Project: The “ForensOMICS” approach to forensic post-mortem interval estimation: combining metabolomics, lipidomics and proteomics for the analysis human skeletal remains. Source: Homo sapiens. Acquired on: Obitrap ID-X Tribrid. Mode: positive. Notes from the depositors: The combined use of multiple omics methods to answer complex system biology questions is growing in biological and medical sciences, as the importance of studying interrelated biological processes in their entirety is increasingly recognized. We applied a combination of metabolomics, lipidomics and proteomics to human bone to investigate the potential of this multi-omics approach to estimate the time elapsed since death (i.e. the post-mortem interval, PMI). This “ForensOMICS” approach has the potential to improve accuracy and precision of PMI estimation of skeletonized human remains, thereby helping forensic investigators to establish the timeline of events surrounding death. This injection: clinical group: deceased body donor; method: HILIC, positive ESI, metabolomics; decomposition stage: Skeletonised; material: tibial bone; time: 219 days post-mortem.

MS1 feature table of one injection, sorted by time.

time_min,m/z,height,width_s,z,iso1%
2.96,480.4250,9.0e4,3,-,-
2.96,622.4394,8.5e4,26,-,-
2.96,656.5288,8.3e4,24,-,-
2.96,135.0548,8.2e4,5,-,-
2.96,572.9318,8.2e4,7,-,-
2.96,923.6357,8.1e4,2,-,-
2.96,594.9449,7.0e4,4,-,-
2.96,713.0083,6.5e4,10,-,-
2.96,887.0523,6.3e4,5,-,-
2.96,524.7069,6.0e4,3,-,-
2.96,436.3989,6.0e4,6,-,-
2.96,196.1262,5.8e4,3,-,-
2.96,213.0863,5.6e4,3,-,-
2.96,708.5100,5.3e4,9,-,-
2.96,539.7168,5.2e4,17,-,-
2.96,261.1301,5.0e4,6,-,-
2.96,277.1902,4.9e4,9,-,-
2.96,815.0755,4.9e4,14,-,-
2.96,495.8144,4.8e4,7,-,-
2.96,328.2657,4.3e4,4,-,-
2.96,578.3681,4.1e4,5,-,-
2.97,229.1328,1.7e5,3,-,-
2.97,300.1545,1.1e5,4,-,-
2.97,974.1010,8.2e4,8,2,81
2.97,346.2764,5.6e4,6,-,-
2.98,282.0752,2.9e5,4,-,-
2.98,244.2263,1.2e5,4,-,-
2.98,217.1048,4.3e4,6,-,-
2.98,443.3392,4.1e4,8,-,-
2.98,166.1222,3.9e4,3,-,-
2.99,376.3207,2.9e5,5,1,39
2.99,127.0860,2.2e5,2,-,-
2.99,163.1224,1.8e5,5,-,-
2.99,656.0814,1.0e5,7,-,-
2.99,197.1755,7.4e4,3,-,-
2.99,240.1784,5.6e4,6,-,-
2.99,322.1364,4.7e4,2,-,-
2.99,393.2093,4.4e4,5,-,-
2.99,228.1588,4.3e4,3,-,-
2.99,209.1278,4.2e4,5,-,-
2.99,690.9941,4.0e4,14,-,-
3.00,655.0781,3.2e5,7,3,107
3.00,669.7537,2.4e5,7,3,80
3.00,214.1220,2.2e5,4,-,-
3.00,462.2902,9.3e4,6,-,-
3.00,598.0841,6.8e4,10,-,-
3.00,506.3155,6.8e4,5,-,-
3.01,529.0874,5.7e4,9,-,-
3.01,663.4520,5.1e4,10,-,-
3.01,292.1322,5.0e4,2,-,-
3.02,166.0969,3.0e5,4,-,-
3.02,684.7631,1.3e5,10,-,-
3.02,418.2640,8.8e4,5,-,-
3.02,735.0213,5.4e4,5,-,-
3.02,996.6122,4.7e4,5,-,-
3.02,197.1278,3.8e4,4,-,-
3.02,423.2199,3.8e4,2,-,-
3.03,239.1747,2.1e5,11,-,-
3.03,227.1747,8.6e4,11,-,-
3.03,699.1043,7.5e4,5,-,-
3.03,146.0937,7.4e4,3,-,-
3.03,256.1437,5.4e4,5,-,-
3.03,135.0742,3.9e4,3,-,-
3.04,517.8302,6.1e4,6,-,-
3.04,379.1938,5.5e4,6,-,-
3.05,371.3266,2.0e5,5,-,-
3.05,335.1668,1.4e5,3,-,-
3.05,684.4285,1.3e5,8,-,-
3.05,291.1408,9.4e4,4,-,-
3.05,374.2382,9.2e4,7,-,-
3.05,242.2107,8.8e4,5,-,-
3.05,685.0973,8.7e4,9,-,-
3.05,357.2114,8.5e4,6,-,-
3.05,323.1316,7.2e4,5,-,-
3.05,202.1796,5.8e4,7,-,-
3.05,301.1498,5.6e4,6,-,-
3.05,822.5716,5.4e4,6,-,-
3.05,699.7722,5.3e4,9,-,-
3.05,187.1223,5.2e4,9,-,-
3.05,646.9690,4.8e4,3,-,-
3.05,183.1122,4.4e4,8,-,-
3.05,580.9293,4.2e4,3,-,-
3.06,201.1380,2.3e5,4,-,-
3.06,156.1127,1.7e5,5,-,-
3.06,340.1649,1.5e5,5,-,-
3.06,713.7793,6.6e4,8,3,89
3.06,866.0953,5.6e4,4,-,-
3.06,757.0341,4.8e4,6,-,-
3.06,424.3627,4.4e4,8,-,-
3.06,837.0886,4.1e4,4,-,-
3.06,169.1330,3.7e4,4,-,-
3.06,540.0938,3.7e4,5,-,-
3.07,519.0407,5.2e4,6,-,-
3.07,539.8434,4.8e4,5,-,-
3.07,550.9189,4.2e4,6,-,-
3.08,340.2589,1.6e5,4,-,-
3.08,251.1746,8.1e4,10,-,-
3.08,556.4401,5.1e4,16,-,-
3.08,569.0677,4.9e4,5,-,-
3.08,921.6886,4.8e4,13,-,-
3.08,745.5850,4.0e4,8,-,-
3.08,198.1595,4.0e4,11,-,-
3.08,597.5116,3.8e4,5,-,-
3.09,154.0970,2.7e5,3,-,-
3.09,622.3628,2.2e5,6,1,30
3.09,173.4594,1.8e5,5,-,-
3.09,325.1862,1.6e5,3,-,-
3.09,313.1849,1.6e5,6,-,-
3.09,136.1116,1.5e5,4,-,-
3.09,666.3889,1.5e5,6,-,-
3.09,261.1590,1.5e5,4,-,-
3.09,269.1588,1.2e5,5,-,-
3.09,464.3724,1.2e5,6,-,-
3.09,616.9583,1.1e5,6,-,-
3.09,699.4387,1.1e5,7,-,-
3.09,483.8773,1.1e5,3,-,-
3.09,844.0819,9.8e4,6,-,-
3.09,427.2180,9.3e4,6,-,-
3.09,685.5630,8.5e4,6,-,-
3.09,216.1488,7.6e4,3,-,-
3.09,607.7621,7.4e4,12,-,-
3.09,206.0918,7.0e4,4,-,-
3.09,269.1123,6.4e4,3,-,-
3.09,728.4536,6.4e4,4,-,-
3.09,525.0417,5.8e4,5,-,-
3.09,887.6071,5.6e4,7,-,-
3.09,199.1223,5.6e4,3,-,-
3.09,185.1642,5.4e4,5,-,-
3.09,924.1372,5.4e4,11,-,-
3.09,322.1366,5.3e4,3,-,-
3.09,537.5342,5.2e4,7,-,-
3.09,273.1591,4.9e4,5,-,-
3.09,274.2734,4.5e4,6,-,-
3.09,395.1926,4.4e4,3,-,-
3.09,848.5136,4.2e4,9,-,-
3.09,602.9423,4.2e4,4,-,-
3.09,425.3107,3.8e4,13,-,-
3.09,386.2385,3.7e4,7,-,-
3.10,300.1546,2.8e5,4,-,-
3.10,578.3368,2.4e5,6,1,41
3.10,181.1078,1.2e5,3,-,-
3.10,199.1071,7.0e4,13,-,-
3.10,138.0657,6.7e4,6,-,-
3.11,151.1225,2.3e5,7,-,-
3.11,159.0912,1.6e5,6,-,-
3.11,224.1019,1.5e5,5,-,-
3.11,140.0701,1.3e5,4,-,-
3.11,180.1013,1.2e5,8,-,-
3.11,112.0753,9.7e4,3,-,-
3.11,194.1031,8.8e4,3,-,-
3.11,124.0753,7.9e4,7,-,-
3.11,162.0544,7.1e4,6,-,-
3.11,122.0708,6.9e4,4,-,-
3.11,154.1334,6.3e4,6,-,-
3.11,270.1441,5.9e4,8,-,-
3.11,213.1226,5.5e4,9,-,-
3.11,229.1177,4.5e4,7,-,-
3.11,179.0801,4.4e4,4,-,-
3.11,156.9537,4.3e4,3,-,-
3.11,212.1387,4.2e4,3,-,-
3.12,710.4148,9.1e4,7,-,-
3.12,408.2512,8.6e4,7,2,45
3.12,306.1053,8.2e4,4,-,-
3.13,284.1233,3.1e5,5,-,-
3.13,192.1377,1.7e5,8,-,-
3.13,243.1332,1.2e5,6,-,-
3.13,214.1795,1.1e5,6,-,-
3.13,364.1570,9.3e4,3,-,-
3.13,329.1812,9.1e4,3,-,-
3.13,184.1075,8.9e4,4,-,-
3.13,110.0596,7.4e4,6,-,-
3.13,153.0654,7.0e4,7,-,-
3.13,754.4407,6.9e4,5,-,-
3.13,111.0549,6.8e4,5,-,-
3.13,128.0702,5.9e4,8,-,-
3.13,215.0631,5.3e4,3,-,-
3.13,140.1429,4.0e4,3,-,-
3.14,205.1329,5.7e4,5,-,-
3.14,314.1812,3.7e4,3,-,-
3.15,144.0651,1.1e5,3,-,-
3.15,181.1329,9.6e4,9,-,-
3.15,452.2772,7.9e4,6,2,46
3.15,185.0914,6.9e4,3,-,-
3.15,338.2904,6.6e4,3,-,-
3.15,612.4250,5.4e4,12,-,-
3.15,231.0969,4.1e4,8,-,-
3.15,226.1795,3.9e4,8,-,-
3.15,411.2961,3.7e4,5,-,-
3.16,269.1237,3.0e5,3,1,14
3.16,130.1334,2.7e5,3,-,-
3.16,265.1287,1.3e5,4,-,-
3.16,164.1177,1.3e5,4,-,-
3.16,201.9751,1.3e5,14,-,-
3.16,430.2639,1.2e5,7,2,49
3.16,121.9657,1.0e5,14,-,-
3.16,168.0650,1.0e5,5,-,-
3.16,115.0862,9.7e4,4,-,-
3.16,165.1381,9.6e4,3,-,-
3.16,237.1590,8.9e4,12,-,-
3.16,252.0970,8.5e4,3,-,-
